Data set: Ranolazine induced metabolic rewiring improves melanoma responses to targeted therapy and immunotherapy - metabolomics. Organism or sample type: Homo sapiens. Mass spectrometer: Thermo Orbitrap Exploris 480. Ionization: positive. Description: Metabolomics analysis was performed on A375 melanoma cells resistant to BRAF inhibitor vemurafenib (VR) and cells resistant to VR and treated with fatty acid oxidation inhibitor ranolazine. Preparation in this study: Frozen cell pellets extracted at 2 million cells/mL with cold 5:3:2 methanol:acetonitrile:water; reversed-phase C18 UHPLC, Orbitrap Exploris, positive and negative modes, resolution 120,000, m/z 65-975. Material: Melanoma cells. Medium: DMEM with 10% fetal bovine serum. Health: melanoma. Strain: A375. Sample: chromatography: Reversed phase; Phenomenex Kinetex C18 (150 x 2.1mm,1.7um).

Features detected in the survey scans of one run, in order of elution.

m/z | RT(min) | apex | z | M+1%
140.118 | 3.47 | 1.3e5 | - | -
101.035 | 3.47 | 1.3e5 | - | -
96.056 | 3.47 | 1.3e5 | - | -
155.129 | 3.47 | 1.2e5 | - | -
135.079 | 3.47 | 1.1e5 | - | -
72.044 | 3.47 | 1.1e5 | - | -
100.059 | 3.47 | 1.0e5 | - | -
148.087 | 3.47 | 1.0e5 | - | -
84.064 | 3.47 | 9.8e4 | - | -
160.074 | 3.47 | 9.8e4 | - | -
109.076 | 3.47 | 9.5e4 | - | -
114.103 | 3.47 | 8.7e4 | - | -
169.145 | 3.47 | 8.3e4 | - | -
138.066 | 3.47 | 7.9e4 | - | -
120.056 | 3.47 | 7.8e4 | - | -
175.098 | 3.47 | 7.7e4 | - | -
86.079 | 3.47 | 7.5e4 | - | -
150.103 | 3.47 | 7.2e4 | - | -
200.093 | 3.47 | 7.0e4 | - | -
154.134 | 3.47 | 6.9e4 | - | -
68.049 | 3.47 | 6.8e4 | - | -
152.082 | 3.47 | 6.8e4 | - | -
142.134 | 3.47 | 6.7e4 | - | -
190.109 | 3.47 | 5.9e4 | - | -
196.156 | 3.47 | 5.1e4 | - | -
165.077 | 3.47 | 4.9e4 | - | -
162.090 | 3.47 | 4.6e4 | - | -
177.077 | 3.47 | 3.9e4 | - | -
181.145 | 3.47 | 6.9e4 | - | -
194.140 | 3.48 | 8.7e4 | - | -
189.113 | 3.48 | 5.6e4 | - | -
310.310 | 3.48 | 4.7e4 | - | -
108.068 | 3.50 | 1.1e5 | - | -
101.107 | 3.50 | 9.1e4 | - | -
125.107 | 3.50 | 8.1e4 | - | -
115.087 | 3.50 | 7.6e4 | - | -
129.066 | 3.50 | 7.5e4 | - | -
146.980 | 3.51 | 2.2e5 | - | -
175.098 | 3.52 | 7.4e4 | - | -
110.522 | 3.53 | 3.7e4 | - | -
227.411 | 3.54 | 4.5e4 | - | -
163.098 | 3.54 | 4.4e5 | - | -
140.082 | 3.55 | 6.5e5 | - | -
87.092 | 3.55 | 5.9e5 | - | -
640.421 | 3.56 | 4.1e5 | 1 | 37
68.930 | 3.56 | 8.8e4 | - | -
594.494 | 3.56 | 7.8e4 | 1 | 35
654.437 | 3.56 | 4.8e4 | - | -
727.453 | 3.56 | 4.5e4 | 1 | 50
68.379 | 3.56 | 4.3e4 | - | -
676.421 | 3.57 | 8.5e5 | 1 | 43
635.335 | 3.57 | 5.2e5 | 1 | 38
68.818 | 3.57 | 2.2e5 | - | -
68.268 | 3.57 | 1.1e5 | - | -
491.337 | 3.57 | 1.1e5 | 1 | 29
75.158 | 3.57 | 4.0e4 | - | -
681.448 | 3.57 | 3.8e4 | - | -
131.534 | 3.59 | 4.1e4 | - | -
955.591 | 3.59 | 4.4e4 | 1 | 67
810.592 | 3.61 | 6.1e4 | - | -
816.588 | 3.61 | 5.0e4 | 1 | 48
140.082 | 3.62 | 7.8e5 | - | -
163.098 | 3.62 | 6.5e5 | - | -
87.092 | 3.62 | 5.7e5 | 1 | 5
128.118 | 3.62 | 4.7e5 | - | -
72.044 | 3.62 | 1.1e5 | - | -
108.068 | 3.62 | 8.2e4 | - | -
123.079 | 3.62 | 8.0e5 | - | -
82.053 | 3.62 | 1.4e5 | - | -
175.098 | 3.62 | 9.3e4 | - | -
665.533 | 3.62 | 4.0e4 | - | -
667.527 | 3.63 | 4.4e4 | - | -
578.439 | 3.63 | 6.9e4 | 1 | 35
810.601 | 3.64 | 4.7e4 | - | -
125.090 | 3.65 | 1.7e5 | - | -
532.470 | 3.65 | 6.6e4 | 1 | 30
799.545 | 3.65 | 4.0e4 | - | -
176.106 | 3.65 | 1.5e5 | - | -
146.980 | 3.66 | 2.3e5 | - | -
541.121 | 3.66 | 6.3e4 | - | -
255.232 | 3.66 | 4.3e4 | - | -
233.151 | 3.66 | 4.0e4 | - | -
203.091 | 3.66 | 4.2e4 | - | -
809.586 | 3.68 | 2.4e5 | - | -
71.060 | 3.68 | 4.8e4 | - | -
740.556 | 3.69 | 5.6e4 | - | -
784.573 | 3.69 | 1.5e5 | - | -
766.572 | 3.69 | 5.3e4 | 1 | 53
726.505 | 3.70 | 8.4e4 | - | -
779.540 | 3.70 | 4.0e4 | - | -
100.063 | 3.70 | 1.3e5 | - | -
135.079 | 3.70 | 9.1e4 | - | -
810.590 | 3.70 | 6.2e4 | - | -
123.079 | 3.70 | 8.3e5 | - | -
163.098 | 3.70 | 6.3e5 | 1 | 9
97.076 | 3.70 | 5.3e5 | - | -
122.071 | 3.70 | 2.9e5 | - | -
98.071 | 3.70 | 2.8e5 | - | -
82.048 | 3.70 | 1.7e5 | - | -
85.040 | 3.70 | 1.0e5 | - | -
68.049 | 3.70 | 7.3e4 | - | -
141.085 | 3.70 | 5.9e4 | - | -
141.066 | 3.70 | 4.8e4 | - | -
108.056 | 3.70 | 4.6e4 | - | -
176.093 | 3.70 | 4.5e4 | - | -
140.082 | 3.72 | 7.5e5 | - | -
128.118 | 3.72 | 6.3e5 | - | -
112.087 | 3.72 | 4.0e5 | 1 | 5
110.071 | 3.72 | 3.8e5 | - | -
95.061 | 3.72 | 3.5e5 | - | -
113.107 | 3.72 | 2.3e5 | - | -
107.061 | 3.72 | 2.0e5 | - | -
70.065 | 3.72 | 1.6e5 | - | -
140.118 | 3.72 | 1.5e5 | - | -
180.124 | 3.72 | 7.6e4 | - | -
208.156 | 3.72 | 6.7e4 | - | -
164.118 | 3.72 | 5.9e4 | - | -
134.071 | 3.72 | 5.0e4 | - | -
73.076 | 3.72 | 4.3e4 | - | -
127.106 | 3.72 | 4.0e4 | - | -
99.092 | 3.72 | 2.1e5 | - | -
114.103 | 3.72 | 1.0e5 | - | -
190.109 | 3.72 | 8.9e4 | - | -
195.160 | 3.72 | 3.9e4 | - | -
161.082 | 3.73 | 2.4e5 | 1 | 10
175.098 | 3.73 | 1.5e5 | - | -
167.093 | 3.73 | 1.5e5 | - | -
200.093 | 3.73 | 1.1e5 | - | -
148.087 | 3.73 | 1.0e5 | - | -
146.980 | 3.73 | 3.6e5 | - | -
178.134 | 3.73 | 3.9e4 | - | -
162.090 | 3.74 | 5.3e4 | - | -
177.113 | 3.74 | 1.2e5 | - | -
724.490 | 3.74 | 8.1e4 | 1 | 38
171.160 | 3.74 | 4.4e4 | - | -
216.124 | 3.74 | 4.2e4 | - | -
68.268 | 3.75 | 4.8e5 | - | -
597.379 | 3.75 | 3.8e5 | 1 | 39
149.023 | 3.75 | 2.1e5 | - | -
75.158 | 3.75 | 2.0e5 | - | -
68.379 | 3.75 | 1.9e5 | - | -
277.128 | 3.75 | 1.8e5 | - | -
75.270 | 3.75 | 9.5e4 | - | -
628.421 | 3.75 | 7.3e4 | 1 | 40
71.158 | 3.75 | 6.4e4 | - | -
110.522 | 3.75 | 6.2e4 | - | -
654.437 | 3.75 | 1.9e5 | - | -
681.448 | 3.75 | 1.7e5 | 1 | 56
683.463 | 3.75 | 9.7e4 | 1 | 48
188.093 | 3.75 | 8.4e4 | - | -
165.077 | 3.75 | 8.0e4 | - | -
491.337 | 3.75 | 6.0e4 | - | -
450.379 | 3.75 | 5.5e4 | - | -
243.135 | 3.75 | 4.4e4 | - | -
173.082 | 3.75 | 4.1e4 | - | -
158.964 | 3.76 | 3.7e5 | - | -
179.064 | 3.76 | 3.8e4 | - | -
125.071 | 3.76 | 2.6e5 | - | -
687.348 | 3.76 | 1.1e5 | - | -
190.957 | 3.76 | 6.6e4 | - | -
110.071 | 3.77 | 7.1e5 | - | -
97.076 | 3.77 | 5.8e5 | - | -
112.087 | 3.77 | 5.8e5 | - | -
153.113 | 3.77 | 5.2e5 | - | -
70.065 | 3.77 | 3.2e5 | - | -
99.092 | 3.77 | 3.1e5 | - | -
122.071 | 3.77 | 2.8e5 | - | -
155.129 | 3.77 | 2.7e5 | - | -
141.102 | 3.77 | 2.7e5 | - | -
138.103 | 3.77 | 2.6e5 | - | -
167.129 | 3.77 | 2.5e5 | - | -
95.061 | 3.77 | 2.5e5 | - | -
151.098 | 3.77 | 2.4e5 | - | -
98.071 | 3.77 | 2.3e5 | - | -
131.082 | 3.77 | 2.2e5 | - | -
101.108 | 3.77 | 2.0e5 | - | -
140.118 | 3.77 | 2.0e5 | - | -
101.035 | 3.77 | 1.9e5 | - | -
125.090 | 3.77 | 1.8e5 | - | -
169.145 | 3.77 | 1.7e5 | - | -
136.087 | 3.77 | 1.7e5 | - | -
114.103 | 3.77 | 1.5e5 | - | -
72.081 | 3.77 | 1.4e5 | - | -
194.140 | 3.77 | 1.4e5 | - | -
125.107 | 3.77 | 1.3e5 | - | -
154.134 | 3.77 | 1.3e5 | - | -
142.134 | 3.77 | 1.2e5 | - | -
109.076 | 3.77 | 1.2e5 | - | -
279.159 | 3.77 | 1.2e5 | - | -
709.443 | 3.77 | 1.0e5 | - | -
181.145 | 3.77 | 1.0e5 | - | -
196.156 | 3.77 | 8.6e4 | - | -
139.123 | 3.77 | 8.1e4 | - | -
119.082 | 3.77 | 6.7e4 | - | -
188.958 | 3.77 | 6.6e4 | - | -
139.098 | 3.77 | 6.5e4 | - | -
173.078 | 3.77 | 5.1e4 | - | -
299.110 | 3.77 | 8.5e5 | 1 | 12
68.818 | 3.77 | 3.8e5 | - | -
165.113 | 3.77 | 3.7e5 | - | -
